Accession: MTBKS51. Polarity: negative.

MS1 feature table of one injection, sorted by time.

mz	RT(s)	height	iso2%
146.939	461	1.6e1	-
135.905	461	7.1e0	-
173.867	462	1.4e1	-
161.865	462	1.1e1	-
178.973	463	1.1e1	-
206.974	463	1.9e1	-
197.807	463	1.3e1	-
425.113	463	5.1e0	-
215.873	464	9.1e0	-
143.865	464	6.9e0	-
179.844	464	5.1e0	-
100.929	464	1.2e1	-
118.994	464	6.1e0	-
146.943	466	9.1e0	-
557.275	466	8.1e0	-
170.832	466	1.5e1	-
160.846	466	1.4e1	-
145.927	466	1.3e1	-
183.016	467	1.1e1	-
125.928	467	8.4e0	-
102.947	468	2.6e1	-
197.850	468	5.1e0	-
207.831	469	1.0e1	-
160.839	470	1.9e1	-
134.897	470	1.0e1	-
558.299	470	3.0e0	-
136.894	470	5.0e0	-
169.884	470	4.0e0	-
531.274	471	1.5e1	-
173.871	471	9.1e0	-
141.868	471	9.1e0	-
101.942	471	7.1e0	-
125.873	472	3.5e1	-
118.928	472	5.6e0	-
162.841	472	1.8e1	-
112.983	472	4.3e0	-
102.950	473	1.9e1	-
100.936	473	1.1e1	-
218.870	473	8.1e0	-
135.895	474	7.1e0	-
160.842	474	1.9e1	-
162.988	474	8.4e0	-
197.803	475	1.2e1	-
134.990	475	9.1e0	-
217.857	475	6.4e0	-
103.919	475	1.7e1	-
136.883	475	1.1e1	-
115.921	476	2.8e1	-
144.920	476	9.7e0	-
159.858	476	4.1e0	-
178.976	476	1.1e1	-
197.810	477	1.7e1	-
123.901	478	1.1e1	-
151.877	478	7.1e0	-
533.149	479	1.2e1	-
134.986	479	9.8e0	-
563.105	479	4.7e1	-
127.869	479	2.6e1	-
157.867	480	1.1e1	-
518.096	480	1.0e1	-
199.805	480	9.1e0	-
164.839	480	8.0e0	-
562.092	480	4.7e1	-
187.848	480	8.1e0	-
168.843	480	6.1e0	-
128.880	480	5.1e0	-
535.094	480	3.0e0	-
141.866	481	1.1e1	-
118.926	481	1.0e1	-
174.877	481	9.5e0	-
168.838	481	8.1e0	-
433.110	481	5.1e0	-
173.871	482	1.4e1	-
122.894	482	6.1e0	-
174.832	482	4.1e0	-
101.929	483	6.1e0	-
145.929	483	1.2e1	-
207.836	483	6.9e0	-
159.868	484	1.2e1	-
115.918	484	2.9e1	-
190.922	484	7.1e0	-
118.995	485	8.1e0	-
153.871	485	7.1e0	-
146.938	487	1.7e1	-
103.920	488	1.4e1	-
118.985	488	8.1e0	-
562.105	488	2.4e1	-
197.807	488	2.2e1	-
161.853	488	1.4e1	-
160.843	489	2.2e1	-
178.864	489	6.1e0	-
129.866	489	5.1e0	-
562.093	491	2.1e1	-
177.840	491	8.1e0	-
115.918	492	3.4e1	-
123.903	492	5.6e0	-
206.976	492	1.5e1	-
217.864	492	1.1e1	-
195.806	492	1.1e1	-
679.013	493	6.1e0	-
563.099	493	2.6e1	-
141.865	494	1.0e1	-
205.838	494	7.1e0	-
146.940	494	1.3e1	-
159.861	494	1.0e1	-
115.921	495	2.7e1	-
135.903	495	6.1e0	-
195.813	495	1.9e1	-
172.831	495	1.4e1	-
178.973	495	1.3e1	-
562.091	496	2.7e1	-
127.870	496	2.6e1	-
207.843	496	1.1e1	-
174.879	496	1.0e1	-
112.981	496	5.1e0	-
101.934	497	1.2e1	-
103.918	497	1.0e1	-
162.836	497	1.9e1	-
145.932	497	1.4e1	-
270.866	497	6.1e0	-
186.855	497	5.1e0	-
115.919	498	3.1e1	-
102.947	499	2.7e1	-
183.012	499	1.6e1	-
117.930	499	2.3e1	-
206.978	500	1.8e1	-
173.872	500	1.6e1	-
170.830	500	1.4e1	-
105.937	500	2.0e0	-
168.834	500	1.0e1	-
137.008	501	4.1e1	-
218.861	501	8.1e0	-
143.985	501	4.1e0	-
152.897	501	3.0e0	-
101.938	501	9.1e0	-
143.864	501	8.2e0	-
151.875	501	8.1e0	-
112.984	501	7.1e0	-
104.931	501	3.0e0	-
160.841	502	2.3e1	-
509.245	502	5.1e0	-
120.899	502	3.0e0	-
126.930	503	5.1e0	-
182.855	503	4.1e0	-
195.815	503	1.4e1	-
134.988	503	7.1e0	-
160.846	504	1.7e1	-
129.870	504	8.1e0	-
215.858	504	7.4e0	-
103.922	504	1.5e1	-
163.868	504	9.1e0	-
152.908	504	3.0e0	-
174.826	505	1.0e1	-
175.866	505	4.1e0	-
155.872	505	5.1e0	-
182.899	505	4.1e0	-
102.949	507	2.7e1	-
172.861	507	5.5e0	-
511.260	507	1.6e1	-
125.927	508	1.1e1	-
170.877	508	5.1e0	-
199.852	508	5.1e0	-
126.940	508	5.1e0	-
206.974	508	1.4e1	-
135.900	508	1.2e1	-
168.839	508	1.0e1	-
157.865	509	8.5e0	-
318.984	509	4.1e0	-
134.987	510	1.1e1	-
122.889	510	6.1e0	-
180.861	511	8.3e0	-
179.839	511	7.1e0	-
127.871	512	2.0e1	-
112.980	512	5.1e0	-
168.991	512	3.0e0	-
197.806	512	2.2e1	-
144.921	512	7.1e0	-
173.868	513	9.1e0	-
150.904	513	5.1e0	-
129.862	513	3.0e0	-
163.903	513	3.0e0	-
183.012	514	1.6e1	-
114.937	514	1.2e1	-
187.980	514	4.1e0	-
577.104	514	4.1e0	-
113.927	514	4.1e0	-
151.923	514	4.1e0	-
145.930	514	1.1e1	-
118.994	514	7.1e0	-
209.826	514	4.1e0	-
197.801	515	2.1e1	-
123.902	515	8.1e0	-
190.928	515	6.1e0	-
160.839	516	2.9e1	-
163.843	516	7.1e0	-
112.987	516	4.1e0	-
159.871	517	1.0e1	-
206.974	517	2.1e1	-
125.873	518	4.2e1	-
127.868	518	2.6e1	-
151.880	518	9.1e0	-
158.849	518	7.1e0	-
165.858	518	5.1e0	-
170.833	519	1.1e1	-
125.926	519	1.1e1	-
205.841	519	1.1e1	-
176.837	519	7.1e0	-
216.853	519	5.1e0	-
187.978	519	8.0e0	-
213.865	519	2.0e0	-
102.947	520	3.2e1	-
160.843	520	2.0e1	-
171.864	520	3.0e0	-
197.810	521	2.0e1	-
101.932	521	1.2e1	-
156.900	521	3.0e0	-
171.890	521	4.3e0	-
170.830	522	1.5e1	-
162.841	523	2.4e1	-
183.014	523	1.3e1	-
153.872	523	7.6e0	-
160.838	523	2.1e1	-
114.935	523	9.4e0	-
217.857	523	8.6e0	-
162.978	524	1.4e1	-
134.983	524	1.3e1	-
173.872	524	1.2e1	-
846.514	524	3.0e0	-
117.930	525	2.1e1	-
125.928	525	1.1e1	-
207.834	526	1.1e1	-
168.841	527	9.1e0	-
135.895	527	8.1e0	-
137.008	528	4.3e1	-
115.920	528	4.3e1	-
134.987	528	1.0e1	-
174.876	528	9.9e0	-
485.283	528	4.1e0	-
174.832	528	6.1e0	-
114.939	529	1.2e1	-
141.873	529	9.1e0	-
663.613	529	2.0e0	-
125.873	530	3.7e1	-
102.950	530	2.4e1	-
123.902	530	7.4e0	-
160.843	530	2.2e1	-
103.919	530	1.9e1	-
117.929	530	1.8e1	-
168.836	530	9.1e0	-
179.841	530	7.1e0	-
368.982	530	6.1e0	-
128.875	530	4.1e0	-
174.878	531	1.2e1	-
173.869	531	9.1e0	-
195.867	531	3.0e0	-
160.839	531	2.1e1	-
165.844	531	4.1e0	-
152.903	532	9.0e0	-
206.972	533	2.3e1	-
146.935	533	1.1e1	-
157.860	533	5.1e0	-
134.888	533	2.5e1	-
100.933	533	1.9e1	-
170.836	533	1.6e1	-
162.837	534	2.8e1	-
195.814	534	1.6e1	-
162.979	534	1.0e1	-
155.868	534	6.1e0	-
199.803	534	1.1e1	-
172.828	536	1.2e1	-
135.897	536	8.1e0	-
157.865	536	7.1e0	-
102.947	537	2.6e1	-
197.809	537	1.7e1	-
556.006	537	1.7e1	-
103.923	537	1.2e1	-
183.008	537	1.1e1	-
118.998	537	6.1e0	-
510.026	538	3.8e1	-
521.047	538	1.1e1	-
168.833	538	1.0e1	-
122.891	538	9.1e0	-
585.007	538	9.1e0	-
633.039	538	5.1e0	-
485.089	538	4.1e0	-
189.867	538	3.0e0	-
680.020	539	7.1e0	-
448.148	539	3.0e0	-
618.070	539	3.0e0	-
631.019	539	7.1e0	-
157.860	540	1.0e1	-
159.863	540	9.1e0	-
557.006	540	6.1e0	-
520.054	540	2.5e1	-
511.079	541	2.3e1	-
125.926	541	2.0e1	-
135.895	541	8.1e0	-
522.064	541	7.1e0	-
143.987	541	5.1e0	-
216.863	541	7.1e0	-
163.841	541	6.3e0	-
206.972	542	1.5e1	-
216.858	542	9.1e0	-
151.876	542	5.1e0	-
117.926	543	2.1e1	-
112.986	543	1.1e1	-
127.870	543	2.8e1	-
174.823	544	5.1e0	-
646.990	544	1.5e1	-
173.871	544	1.0e1	-
141.873	544	9.1e0	-
195.813	545	2.1e1	-
134.900	546	1.3e1	-
153.870	546	8.5e0	-
178.983	546	7.1e0	-
101.940	547	6.1e0	-
159.864	547	1.8e1	-
556.019	547	1.0e1	-
207.836	548	1.1e1	-
190.928	548	6.1e0	-
447.134	548	5.1e0	-
195.809	548	1.8e1	-
150.907	548	6.1e0	-
146.938	549	1.6e1	-
145.925	549	1.4e1	-
103.924	549	8.1e0	-
129.865	549	7.0e0	-
203.841	549	3.0e0	-
368.974	550	1.5e1	-
117.930	550	1.9e1	-
170.833	551	2.2e1	-
163.844	551	6.1e0	-
207.830	551	1.3e1	-
173.873	551	1.2e1	-
187.857	551	8.1e0	-
134.988	552	1.0e1	-
118.992	552	8.1e0	-
100.931	553	2.2e1	-
144.921	553	1.1e1	-
237.103	553	5.1e0	-
528.086	553	9.1e0	-
141.869	554	1.4e1	-
123.901	555	7.1e0	-
178.973	555	1.4e1	-
187.978	555	7.9e0	-
162.982	556	1.8e1	-
159.869	556	1.3e1	-
125.930	556	1.3e1	-
167.872	557	4.1e0	-
172.832	558	1.7e1	-
179.843	558	6.1e0	-
531.086	559	3.2e1	-
122.895	559	6.1e0	-
115.918	559	4.4e1	-
161.863	559	1.2e1	-
178.980	559	7.1e0	-
219.843	560	4.1e0	-
405.253	560	1.3e1	-
143.866	560	1.3e1	-
100.932	561	2.2e1	-
134.894	561	2.0e1	-
155.865	561	6.8e0	-
521.059	561	6.1e0	-
183.012	561	1.9e1	-
162.980	561	1.2e1	-
146.938	562	1.9e1	-
187.978	562	4.7e0	-
236.102	562	1.8e1	-
174.876	562	6.1e0	-
169.899	562	4.1e0	-
160.840	563	3.0e1	-
152.899	563	4.5e0	-
150.901	563	3.0e0	-
195.805	564	1.5e1	-
164.834	564	9.1e0	-
112.989	564	7.1e0	-
199.855	564	5.7e0	-
206.975	564	1.3e1	-
103.917	564	1.1e1	-
168.987	564	1.1e1	-
114.930	564	9.6e0	-
180.859	564	8.1e0	-
215.867	564	7.1e0	-
179.841	565	8.8e0	-
197.806	565	2.4e1	-
144.926	565	6.1e0	-
134.988	566	1.2e1	-
143.859	566	8.9e0	-
117.927	566	2.2e1	-
151.876	566	6.1e0	-
102.947	567	2.7e1	-
293.180	567	1.2e1	-
311.173	567	2.0e0	-
141.867	567	1.3e1	-
368.971	568	3.7e1	-
262.859	568	7.1e0	-
162.840	568	2.8e1	-
134.993	568	8.1e0	-
265.153	569	4.1e0	-
164.838	569	8.9e0	-
